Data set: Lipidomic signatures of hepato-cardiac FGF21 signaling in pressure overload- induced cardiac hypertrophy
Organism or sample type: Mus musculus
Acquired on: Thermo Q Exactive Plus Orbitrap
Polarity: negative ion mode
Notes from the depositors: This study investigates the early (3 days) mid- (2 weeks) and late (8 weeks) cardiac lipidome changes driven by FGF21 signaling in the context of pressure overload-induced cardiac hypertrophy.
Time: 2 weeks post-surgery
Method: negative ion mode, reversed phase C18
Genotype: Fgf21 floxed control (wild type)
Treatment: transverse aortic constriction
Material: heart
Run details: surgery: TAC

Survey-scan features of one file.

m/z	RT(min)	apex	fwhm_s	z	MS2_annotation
180.9720	0.55	2.7e6	6	-
206.9878	0.55	6.7e5	6	-
158.9750	0.58	1.3e7	8	1
159.9744	0.58	1.8e6	9	-
239.1285	0.58	1.7e6	6	-
247.0222	0.58	6.8e5	8	-
156.9797	0.58	6.1e5	6	-
187.0965	0.58	3.8e5	7	-
158.9768	0.61	3.0e7	8	1
272.9592	0.61	9.5e6	6	1
159.9780	0.61	4.3e6	8	-
160.9341	0.61	1.5e6	7	-
202.9815	0.61	7.4e5	7	-
386.9401	0.61	6.7e5	9	1
307.9074	0.65	8.2e5	11	1
242.9056	0.65	3.7e5	8	-
200.8579	0.70	9.3e6	21	-
258.9008	0.70	3.2e6	21	-
202.8563	0.70	5.2e5	21	-
201.8581	0.71	2.1e6	21	1
198.8635	0.71	9.6e5	21	-
259.9010	0.71	7.2e5	21	-
293.1760	0.74	3.5e7	4	1
236.1050	0.74	4.1e6	5	1
393.1021	0.74	3.5e6	4	1
221.1541	0.74	2.1e6	5	1
431.1844	0.74	1.3e6	6	1
309.1711	0.74	7.2e5	4	1
220.1463	0.74	6.8e5	4	1
297.1529	0.74	5.4e5	6	1
239.1286	0.75	3.3e6	5	1
207.1382	0.75	2.8e6	5	1
195.1381	0.75	1.4e6	6	1
193.9257	0.76	4.5e5	7	-
159.9744	0.76	4.3e5	3	-
311.1690	0.80	1.4e6	7	1	C17H27O3S-
199.8502	0.86	9.3e5	15	1
325.1848	0.91	1.5e6	8	1	C18H29O3S-
215.8452	0.91	4.2e5	35	-
612.3313	0.93	1.2e7	6	1	LPC 22:6, C30H50NO7P [M+HCOO]-
193.9257	0.93	4.3e5	6	-
508.2683	0.96	1.4e6	9	1
524.2785	0.97	9.6e6	7	1	LPE 22:6, C27H44NO7P [M-H]-
186.1026	0.97	5.1e5	24	-
193.9257	0.97	4.9e5	4	-
588.3313	0.98	3.4e6	7	1	LPC 20:4, C28H50NO7P [M+HCOO]-
552.2739	0.99	5.2e5	6	1
538.3155	1.00	5.5e5	7	1
500.2788	1.01	1.1e6	6	1
159.9744	1.01	4.8e5	26	-
564.3309	1.03	2.4e7	8	1	LPC 18:2, C26H50NO7P [M+HCOO]-
614.3470	1.03	5.2e5	8	1	LPC 22:5, C30H52NO7P [M+HCOO]-
504.3101	1.03	4.0e5	8	1	C25H47NO7P-
339.2004	1.04	8.7e5	8	1
279.2331	1.06	3.7e5	7	1
476.2786	1.07	1.4e6	7	1	C23H44NO7P [M-H]-
590.3471	1.12	7.9e5	8	1	C29H53NO9P-
199.8502	1.12	7.4e5	8	-
464.2784	1.17	3.4e6	7	1	LPE 17:1, C22H44NO7P [M-H]-
193.9257	1.21	5.6e5	13	-
473.2828	1.24	7.3e5	7	1
159.9743	1.24	3.8e5	5	-
540.3307	1.26	9.3e7	6	1
480.3098	1.26	1.8e6	6	1
688.2616	1.26	5.2e5	8	-
654.3090	1.26	5.1e5	6	1
1035.6642	1.27	1.6e6	6	1
255.2329	1.27	5.5e5	7	1
444.3334	1.27	3.7e5	7	1
689.2596	1.28	6.8e5	8	1
186.1026	1.29	5.4e5	18	-
566.3467	1.30	7.8e6	11	1	LPC 18:1, C26H52NO7P [M+HCOO]-
452.2788	1.31	3.7e6	7	1	LPE 16:0, C21H44NO7P [M-H]-
470.3490	1.34	4.3e5	7	-
258.9008	1.39	2.0e6	4	-
478.2943	1.39	8.6e5	8	1	LPE 18:1, C23H46NO7P [M-H]-
198.8636	1.45	6.9e5	25	-
554.3468	1.49	1.5e6	8	1
526.3519	1.49	4.5e5	7	1
200.8580	1.52	6.8e6	25	-
258.9009	1.52	2.4e6	21	1
259.9010	1.52	5.6e5	25	-
436.2838	1.53	7.9e5	7	1
462.2997	1.60	3.8e5	7	1
201.8581	1.65	1.5e6	25	-
199.8502	1.65	7.9e5	25	-
342.8556	1.77	4.7e5	12	-
508.3410	1.79	8.7e5	7	1	C25H51NO7P-
717.2913	1.79	5.6e5	9	1
186.1026	1.79	5.3e5	29	-
193.9258	1.79	4.5e5	26	-
568.3622	1.80	5.4e7	8	1	LPC 18:0, C26H54NO7P [M+HCOO]-
1091.7266	1.80	7.2e5	6	1
716.2935	1.80	4.0e5	8	-
193.9257	1.82	4.4e5	6	-
215.8453	1.85	3.8e5	11	-
480.3099	1.90	5.4e6	7	1
427.1587	1.91	6.4e5	6	1
199.8502	1.93	7.8e5	6	1
158.9742	2.05	4.9e6	25	-
159.9744	2.05	6.0e5	25	-
193.9258	2.06	4.7e5	210	-
582.3785	2.17	9.0e5	8	1	LPC 19:0, C27H56NO7P [M+HCOO]-
464.3150	2.21	5.8e5	7	1
379.1591	2.25	3.8e5	6	1
465.3047	2.62	1.0e6	8	1
199.8503	2.62	8.2e5	49	-
596.3941	2.66	1.3e6	9	1	LPC 20:0, C28H58NO7P [M+HCOO]-
355.1591	2.89	1.0e6	5	1
258.9009	2.97	4.5e6	8	1
198.8636	2.97	1.3e6	8	-
341.8579	2.98	4.3e5	8	-
158.9743	2.99	1.1e7	6	1
156.9798	2.99	5.5e5	7	-
457.2269	3.00	4.1e6	4	1
159.9744	3.00	1.5e6	6	1
381.1746	3.00	1.0e6	4	1
202.8563	3.00	6.4e5	8	-
723.5959	3.00	5.4e5	6	1
342.8557	3.00	4.7e5	8	-
557.1520	3.00	4.3e5	6	1
200.8580	3.02	1.2e7	8	-
259.9010	3.02	9.0e5	8	-
514.2242	3.03	4.3e5	8	-
201.8581	3.04	2.7e6	8	1
256.9064	3.04	3.7e5	9	-
624.4254	3.58	4.0e5	7	1
865.5039	3.62	1.8e6	5	1
407.2485	3.65	2.8e6	5	1
386.2092	3.84	3.8e5	4	1
383.1904	3.85	9.3e5	5	1
817.5038	3.93	2.1e6	6	1	PG 40:8, C46H75O10P [M-H]-
199.8502	4.27	9.9e5	55	-
769.5037	4.31	1.6e6	7	1	PG 36:4, C42H75O10P [M-H]-
220.8868	4.33	1.4e6	2	-
222.8839	4.33	9.2e5	2	-
896.5464	4.34	4.6e5	7	1	PC 42:11, C50H78NO8P [M+HCOO]-
258.9009	4.36	2.4e6	111	-
881.5192	4.52	3.8e5	8	1	PI 38:6, C47H79O13P [M-H]-
401.8811	4.52	3.8e5	53	-
872.5456	4.54	3.2e6	7	1	C48H78NO8P [M+HCOO]-
857.5191	4.65	6.7e5	7	1
652.4564	4.69	3.9e5	8	1	LPC 24:0, C32H66NO7P [M+HCOO]-
819.5190	4.71	8.7e5	8	1	C46H77O10P [M-H]-
922.5614	4.79	2.9e6	8	1	PC 44:12, C52H80NO8P [M+HCOO]-
798.5296	4.80	6.1e5	8	1
784.4931	4.81	5.5e6	7	1
215.8452	4.82	4.6e5	65	-
844.5139	4.83	5.0e5	8	1
848.5453	4.86	2.0e6	8	1	PC 38:7, C46H78NO8P [M+HCOO]-
719.5351	4.87	5.7e5	7	1	SM 32:1;O2, C37H75N2O6P [M+HCOO]-
822.5301	4.95	4.6e6	7	1	PC 36:6, C44H76NO8P [M+HCOO]-
881.5192	5.01	1.8e6	8	1	PI 38:6, C47H79O13P [M-H]-
824.5456	5.03	8.3e6	7	1
769.5029	5.04	4.4e5	8	1	PG 36:4, C42H75O10P [M-H]-
745.5511	5.08	4.0e6	7	1
834.5088	5.08	1.3e6	8	1	PE 44:12, C49H74NO8P [M-H]-
342.8554	5.08	4.6e5	24	-
898.5613	5.13	2.3e6	7	1	PC 42:10, C50H80NO8P [M+HCOO]-
186.1026	5.13	5.4e5	213	-
907.5350	5.14	4.4e5	8	1
760.4926	5.15	6.8e5	8	1	PE 38:7, C43H72NO8P [M-H]-
860.5453	5.16	3.8e5	7	1	PC 39:8, C47H78NO8P [M+HCOO]-
810.5087	5.18	4.3e5	7	1	C47H74NO8P [M-H]-
771.5185	5.20	1.1e6	8	1
848.5451	5.21	7.4e6	13	1	PC 38:7, C46H78NO8P [M+HCOO]-
924.5768	5.24	7.8e5	8	1	PC 44:11, C52H82NO8P [M+HCOO]-
734.4770	5.27	1.0e6	7	1	PE 36:6, C41H70NO8P [M-H]-
798.5293	5.28	5.1e5	7	1	PC 34:4, C42H76NO8P [M+HCOO]-
857.5187	5.33	3.3e6	9	1
736.4926	5.37	6.0e5	9	1
768.4971	5.39	9.9e5	7	1
874.5602	5.40	8.6e7	9	1
814.5392	5.40	5.9e5	9	1	C47H78NO8P [M-H]-
793.5021	5.41	6.9e5	7	1
760.4921	5.45	7.4e6	7	1	PE 38:7, C43H72NO8P [M-H]-
1023.4899	5.45	5.2e5	16	1
810.5080	5.46	1.1e6	7	1	PE 42:10, C47H74NO8P [M-H]-
790.5029	5.47	3.8e5	11	1
883.5341	5.52	3.1e6	9	1
774.5292	5.52	1.8e6	10	1	PC 32:2, C40H76NO8P [M+HCOO]-
848.5451	5.53	1.6e6	10	1	PC 38:7, C46H78NO8P [M+HCOO]-
833.5191	5.56	2.7e6	9	1	PI 34:2, C43H79O13P [M-H]-
174.9549	5.56	5.0e5	11	-
836.5250	5.58	5.2e5	6	1	C49H76NO8P [M-H]-
733.5509	5.59	1.6e6	8	1
201.8581	5.61	3.8e5	10	-
258.9007	5.62	4.4e5	11	-
200.8579	5.63	1.4e6	13	-
342.8555	5.63	3.8e5	13	-
836.5454	5.66	6.7e6	8	1
859.5348	5.73	2.8e6	9	1
936.4405	5.73	6.0e5	13	-
159.9742	5.73	4.7e5	25	-
820.5141	5.77	3.3e6	9	1
786.5090	5.78	6.6e7	9	1
886.4338	5.78	3.5e6	5	1
769.5031	5.78	5.4e5	7	1	PG 36:4, C42H75O10P [M-H]-
850.5608	5.82	1.1e7	10	1	PC 38:6, C46H80NO8P [M+HCOO]-
935.4378	5.83	1.2e6	12	-
